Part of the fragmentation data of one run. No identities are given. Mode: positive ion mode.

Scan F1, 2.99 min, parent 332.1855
286.106 / 13, 286.144 / 9, 288.195 / 5, 304.114 / 8, 314.067 / 5, 314.104 / 16, 314.141 / 20, 314.175 / 7, 332.184 / 999

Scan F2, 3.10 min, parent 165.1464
119.085 / 13, 123.080 / 14, 131.085 / 11, 137.059 / 10, 137.095 / 12, 147.080 / 11, 165.146 / 999

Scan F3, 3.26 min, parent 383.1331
184.096 / 763, 301.105 / 139, 319.118 / 224, 337.137 / 324, 338.123 / 138, 347.115 / 204, 347.157 / 121, 365.134 / 878, 365.174 / 222, 383.129 / 999

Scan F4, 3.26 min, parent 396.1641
108.968 / 66, 144.926 / 115, 172.940 / 303, 174.936 / 999, 333.144 / 80, 337.138 / 73, 351.158 / 80, 361.137 / 118, 379.104 / 76, 379.152 / 294

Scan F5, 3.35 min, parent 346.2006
264.041 / 10, 282.052 / 41, 300.062 / 32, 300.126 / 17, 310.046 / 13, 318.134 / 9, 328.057 / 56, 328.126 / 32, 328.158 / 13, 346.201 / 999

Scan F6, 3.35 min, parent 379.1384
269.115 / 50, 315.126 / 100, 319.127 / 72, 333.141 / 138, 334.126 / 44, 335.161 / 49, 343.122 / 81, 361.137 / 319, 361.177 / 167, 379.142 / 999

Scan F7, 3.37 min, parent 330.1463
171.148 / 10, 182.117 / 17, 312.134 / 60, 330.144 / 999

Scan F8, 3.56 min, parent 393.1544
235.180 / 73, 329.141 / 74, 333.142 / 67, 347.120 / 46, 347.160 / 101, 357.137 / 79, 375.106 / 84, 375.152 / 230, 375.191 / 74, 393.158 / 999

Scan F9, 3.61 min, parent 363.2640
318.135 / 6, 346.130 / 15, 346.166 / 8, 363.263 / 999

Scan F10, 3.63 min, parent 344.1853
148.112 / 222, 149.115 / 17, 158.072 / 92, 159.080 / 37, 160.088 / 18, 200.973 / 14, 204.078 / 59, 238.988 / 22, 284.994 / 119, 344.185 / 999

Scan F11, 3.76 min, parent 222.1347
194.118 / 7, 198.045 / 5, 204.103 / 7, 204.138 / 17, 207.111 / 7, 222.133 / 999

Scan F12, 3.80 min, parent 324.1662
292.139 / 6, 306.132 / 8, 306.205 / 8, 324.166 / 999

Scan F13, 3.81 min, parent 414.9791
185.027 / 541, 203.037 / 910, 397.132 / 999

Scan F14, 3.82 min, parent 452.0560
225.100 / 41, 238.107 / 60, 252.123 / 62, 266.139 / 77, 280.153 / 999, 325.151 / 87, 434.180 / 69

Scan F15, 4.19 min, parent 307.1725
185.136 / 999, 186.139 / 80, 307.172 / 705

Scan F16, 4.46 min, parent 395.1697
271.131 / 82, 285.148 / 86, 313.143 / 160, 317.138 / 85, 331.154 / 168, 349.170 / 120, 359.150 / 165, 377.119 / 290, 377.162 / 293, 395.166 / 999

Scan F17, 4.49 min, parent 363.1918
257.116 / 38, 271.131 / 40, 299.127 / 55, 299.163 / 36, 303.122 / 26, 317.138 / 55, 327.158 / 31, 345.133 / 68, 345.169 / 65, 363.187 / 999

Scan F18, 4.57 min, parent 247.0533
173.095 / 8, 187.111 / 12, 201.089 / 9, 201.126 / 12, 219.059 / 8, 227.048 / 6, 229.120 / 12, 229.192 / 15, 238.198 / 10, 247.053 / 999

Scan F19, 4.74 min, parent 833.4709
833.468 / 999

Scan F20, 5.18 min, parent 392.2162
159.116 / 7, 354.241 / 28, 355.245 / 15, 392.216 / 999

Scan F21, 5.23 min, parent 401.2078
135.080 / 62, 161.096 / 42, 173.095 / 126, 234.112 / 575, 337.177 / 37, 355.152 / 46, 355.189 / 37, 383.146 / 66, 383.187 / 58, 401.202 / 999

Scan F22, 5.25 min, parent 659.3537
176.106 / 248, 177.110 / 32, 206.117 / 36, 234.112 / 42, 585.351 / 213, 586.355 / 87, 587.356 / 14, 659.351 / 999

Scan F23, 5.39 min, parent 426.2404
408.229 / 999

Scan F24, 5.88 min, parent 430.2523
252.159 / 11, 290.132 / 11, 392.278 / 47, 393.281 / 28, 394.284 / 6, 430.252 / 999

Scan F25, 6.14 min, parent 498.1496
229.182 / 70, 270.221 / 48, 271.228 / 999, 272.233 / 131, 303.218 / 132, 329.197 / 47, 371.244 / 53

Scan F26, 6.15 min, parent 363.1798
257.153 / 76, 271.168 / 68, 285.147 / 54, 299.162 / 143, 303.158 / 65, 317.173 / 126, 327.157 / 98, 345.129 / 53, 345.168 / 193, 363.176 / 999

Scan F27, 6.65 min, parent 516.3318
266.174 / 203, 416.278 / 34, 480.309 / 19, 498.319 / 422, 516.326 / 999

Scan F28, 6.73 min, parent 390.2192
192.069 / 11, 210.079 / 10, 245.953 / 145, 326.232 / 113, 344.190 / 10, 354.241 / 29, 372.180 / 24, 372.217 / 25, 372.857 / 174, 390.221 / 999

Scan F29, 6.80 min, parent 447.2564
107.086 / 573, 319.152 / 613, 365.211 / 716, 401.195 / 566, 403.207 / 910, 411.179 / 583, 411.220 / 772, 415.168 / 811, 429.184 / 999, 429.229 / 857

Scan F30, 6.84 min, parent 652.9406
86.096 / 51, 149.995 / 81, 168.005 / 357, 180.005 / 52, 218.057 / 45, 236.068 / 940, 237.071 / 46, 245.953 / 86, 372.857 / 999, 389.883 / 192

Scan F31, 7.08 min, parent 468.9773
169.013 / 55, 174.067 / 115, 175.075 / 48, 176.078 / 5, 186.015 / 18, 300.971 / 11, 324.062 / 8, 326.950 / 11, 342.072 / 13, 468.976 / 999

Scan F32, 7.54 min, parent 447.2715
95.085 / 47, 105.070 / 52, 121.102 / 50, 133.101 / 55, 231.139 / 43, 235.130 / 999, 385.198 / 45, 387.176 / 138, 415.171 / 47, 429.225 / 84

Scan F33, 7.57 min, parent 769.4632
70.903 / 269, 149.888 / 243, 218.807 / 281, 459.931 / 270, 579.168 / 263, 600.932 / 260, 710.433 / 706, 752.434 / 495, 758.136 / 259, 769.465 / 999

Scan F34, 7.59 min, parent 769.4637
673.415 / 38, 674.412 / 17, 691.428 / 124, 692.432 / 64, 709.439 / 414, 710.442 / 294, 711.445 / 33, 751.448 / 62, 752.454 / 30, 769.460 / 999

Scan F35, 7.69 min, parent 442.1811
121.101 / 112, 163.149 / 101, 220.045 / 101, 248.237 / 142, 278.246 / 999, 296.259 / 228, 357.368 / 147, 410.232 / 100, 424.175 / 191, 424.254 / 148

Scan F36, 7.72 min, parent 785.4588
130.072 / 54, 184.072 / 110, 215.140 / 59, 353.413 / 82, 405.273 / 61, 478.891 / 53, 707.421 / 323, 725.435 / 657, 767.430 / 151, 785.459 / 999

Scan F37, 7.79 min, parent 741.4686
308.220 / 9, 646.419 / 8, 663.436 / 37, 664.440 / 22, 681.444 / 188, 682.447 / 142, 683.449 / 29, 723.452 / 34, 724.456 / 19, 741.465 / 999

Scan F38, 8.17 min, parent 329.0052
98.984 / 999, 116.994 / 83, 174.992 / 165, 176.988 / 79

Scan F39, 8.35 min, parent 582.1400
184.073 / 322, 456.175 / 46, 474.208 / 120, 510.184 / 579, 528.145 / 51, 546.161 / 999, 582.134 / 115

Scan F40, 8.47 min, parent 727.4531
184.073 / 47, 405.273 / 53, 513.337 / 72, 659.392 / 53, 677.414 / 263, 695.424 / 999, 709.432 / 57, 727.454 / 565

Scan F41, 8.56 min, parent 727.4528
405.275 / 65, 512.337 / 67, 513.339 / 171, 677.414 / 190, 695.425 / 999, 727.458 / 199

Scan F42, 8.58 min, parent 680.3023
156.101 / 432, 184.073 / 672, 282.206 / 261, 310.200 / 349, 438.111 / 192, 516.367 / 374, 534.377 / 999, 552.391 / 523, 662.278 / 176, 680.295 / 601

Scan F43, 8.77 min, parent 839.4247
184.072 / 24, 347.092 / 23, 361.192 / 14, 498.135 / 14, 509.138 / 32, 527.153 / 26, 547.249 / 105, 549.265 / 18, 677.362 / 22, 839.420 / 999

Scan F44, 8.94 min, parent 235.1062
111.053 / 153, 151.039 / 425, 235.106 / 999

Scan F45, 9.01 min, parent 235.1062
111.053 / 154, 151.039 / 424, 235.106 / 999

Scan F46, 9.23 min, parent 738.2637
132.101 / 71, 269.112 / 68, 400.230 / 64, 440.263 / 45, 574.371 / 999, 576.387 / 293, 610.348 / 51, 738.264 / 46

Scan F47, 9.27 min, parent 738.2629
132.101 / 47, 400.231 / 72, 440.263 / 54, 574.372 / 999, 575.375 / 497, 576.387 / 253, 577.390 / 133, 610.348 / 43

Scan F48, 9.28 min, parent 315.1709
114.961 / 46, 153.102 / 45, 154.108 / 514, 155.112 / 38, 170.085 / 939, 171.089 / 70, 186.165 / 43, 315.170 / 999

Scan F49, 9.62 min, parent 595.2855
176.992 / 168, 184.073 / 725, 185.076 / 117, 203.052 / 176, 265.007 / 416, 283.018 / 999, 313.272 / 939, 415.220 / 650, 433.229 / 221, 595.289 / 342

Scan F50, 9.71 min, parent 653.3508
125.096 / 51, 184.073 / 402, 203.128 / 75, 211.094 / 85, 225.109 / 453, 227.128 / 64, 443.260 / 62, 451.229 / 999, 465.244 / 638, 653.347 / 943

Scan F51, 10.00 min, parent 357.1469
95.085 / 13, 163.110 / 7, 185.131 / 7, 231.065 / 12, 283.202 / 7, 325.211 / 8, 339.194 / 12, 339.231 / 14, 339.268 / 20, 357.146 / 999

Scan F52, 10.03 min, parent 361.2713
109.101 / 30, 121.101 / 23, 135.116 / 22, 159.117 / 18, 161.133 / 19, 234.124 / 21, 305.171 / 23, 329.209 / 17, 343.261 / 25, 361.270 / 999

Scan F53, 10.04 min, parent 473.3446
473.284 / 196, 473.342 / 999

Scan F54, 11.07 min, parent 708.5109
227.200 / 329, 236.147 / 166, 250.300 / 135, 446.343 / 191, 472.366 / 122, 495.266 / 702, 551.328 / 999, 581.726 / 112, 607.381 / 196, 618.918 / 118

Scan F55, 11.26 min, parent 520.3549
335.140 / 294, 405.218 / 999, 475.296 / 103

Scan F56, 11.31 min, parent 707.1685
197.078 / 304, 211.094 / 371, 227.128 / 226, 283.262 / 262, 345.212 / 209, 401.268 / 171, 423.198 / 999, 519.364 / 846, 533.378 / 948, 707.177 / 809

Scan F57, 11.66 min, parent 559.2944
559.293 / 999

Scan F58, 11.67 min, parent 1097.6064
128.982 / 45, 374.834 / 47, 537.312 / 62, 559.292 / 480, 560.295 / 999, 561.299 / 574

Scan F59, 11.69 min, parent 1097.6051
62.952 / 57, 117.978 / 58, 239.110 / 75, 324.263 / 54, 559.291 / 548, 560.295 / 999, 561.301 / 556, 718.815 / 54, 815.043 / 58, 826.140 / 52

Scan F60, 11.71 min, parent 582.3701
397.154 / 233, 467.232 / 696, 537.310 / 999

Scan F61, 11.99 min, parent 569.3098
479.276 / 999, 569.314 / 205

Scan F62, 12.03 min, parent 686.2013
91.057 / 381, 167.055 / 331, 225.042 / 253, 239.094 / 452, 299.061 / 186, 355.069 / 223, 357.067 / 287, 359.027 / 788, 360.027 / 443, 361.025 / 999

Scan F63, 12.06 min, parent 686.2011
91.057 / 358, 167.054 / 355, 225.042 / 275, 239.094 / 440, 241.091 / 200, 355.069 / 253, 357.067 / 317, 359.027 / 889, 360.027 / 484, 361.025 / 999

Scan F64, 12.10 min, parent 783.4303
270.985 / 105, 273.179 / 94, 329.027 / 48, 555.218 / 999, 556.222 / 214, 783.426 / 452

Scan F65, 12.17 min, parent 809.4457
270.985 / 141, 273.180 / 62, 299.196 / 75, 329.029 / 66, 555.218 / 999, 581.234 / 578, 809.441 / 852

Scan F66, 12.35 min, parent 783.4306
270.985 / 102, 273.179 / 96, 329.028 / 41, 555.219 / 999, 556.223 / 44, 783.427 / 505

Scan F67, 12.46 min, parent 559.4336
115.154 / 830, 159.119 / 714, 272.882 / 815, 279.256 / 708, 305.807 / 708, 328.001 / 759, 334.319 / 999, 367.884 / 684, 369.226 / 712, 480.411 / 881

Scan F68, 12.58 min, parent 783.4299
227.199 / 49, 270.985 / 100, 273.178 / 95, 329.026 / 44, 555.218 / 999, 783.427 / 519

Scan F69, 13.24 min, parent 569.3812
345.129 / 353, 457.254 / 955, 458.259 / 59, 569.374 / 999

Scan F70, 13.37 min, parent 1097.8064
153.025 / 68, 198.067 / 74, 283.263 / 66, 335.332 / 63, 343.794 / 70, 380.351 / 90, 395.908 / 66, 535.101 / 88, 564.055 / 69, 1097.797 / 999

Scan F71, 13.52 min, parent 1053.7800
54.011 / 16, 73.904 / 17, 82.118 / 16, 110.984 / 17, 148.097 / 16, 195.098 / 16, 228.124 / 18, 443.914 / 17, 663.810 / 16, 1053.774 / 999

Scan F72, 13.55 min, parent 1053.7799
54.060 / 18, 195.188 / 18, 386.287 / 20, 515.135 / 20, 647.192 / 18, 683.796 / 20, 711.469 / 18, 908.249 / 18, 916.479 / 19, 1053.774 / 999

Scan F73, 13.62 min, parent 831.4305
270.985 / 190, 273.180 / 85, 288.996 / 44, 321.178 / 112, 329.026 / 138, 555.218 / 999, 556.223 / 119, 603.219 / 589, 604.220 / 80, 831.425 / 549

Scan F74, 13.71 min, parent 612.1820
91.057 / 372, 167.055 / 284, 239.094 / 501, 285.009 / 231, 299.060 / 384, 301.059 / 334, 355.069 / 535, 356.070 / 413, 357.067 / 999, 375.077 / 242

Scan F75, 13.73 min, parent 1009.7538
56.043 / 17, 78.082 / 26, 91.899 / 18, 180.106 / 17, 197.052 / 19, 272.979 / 18, 412.731 / 17, 705.429 / 17, 922.580 / 17, 1009.748 / 999

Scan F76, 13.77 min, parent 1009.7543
67.912 / 13, 90.076 / 13, 231.172 / 13, 274.724 / 13, 311.288 / 14, 389.378 / 14, 430.981 / 14, 604.310 / 13, 917.424 / 13, 1009.749 / 999

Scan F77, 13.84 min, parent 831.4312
270.986 / 195, 273.180 / 108, 321.179 / 126, 329.027 / 122, 555.219 / 999, 603.219 / 682, 831.426 / 697

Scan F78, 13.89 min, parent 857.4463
270.985 / 114, 329.027 / 68, 347.195 / 104, 555.219 / 999, 629.233 / 163, 857.441 / 408

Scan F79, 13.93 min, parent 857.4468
270.985 / 121, 273.179 / 50, 329.026 / 84, 347.195 / 119, 555.219 / 999, 629.234 / 221, 857.441 / 405

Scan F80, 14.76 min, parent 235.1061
111.053 / 163, 115.036 / 35, 151.038 / 457, 175.110 / 28, 179.106 / 76, 188.959 / 31, 189.127 / 40, 217.084 / 34, 217.121 / 53, 235.105 / 999

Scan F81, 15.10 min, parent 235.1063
111.053 / 155, 151.038 / 424, 175.111 / 48, 179.106 / 92, 189.090 / 31, 189.126 / 43, 207.100 / 35, 217.084 / 46, 217.121 / 73, 235.105 / 999

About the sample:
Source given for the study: environmental samples
MS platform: LTQ Orbitrap Elite
Method: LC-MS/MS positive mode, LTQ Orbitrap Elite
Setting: pier ocean water
Latitude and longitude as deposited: 32.87 N, 117.26 W
Extract: PPL solid-phase extraction
Material: seawater or river water
Dataset: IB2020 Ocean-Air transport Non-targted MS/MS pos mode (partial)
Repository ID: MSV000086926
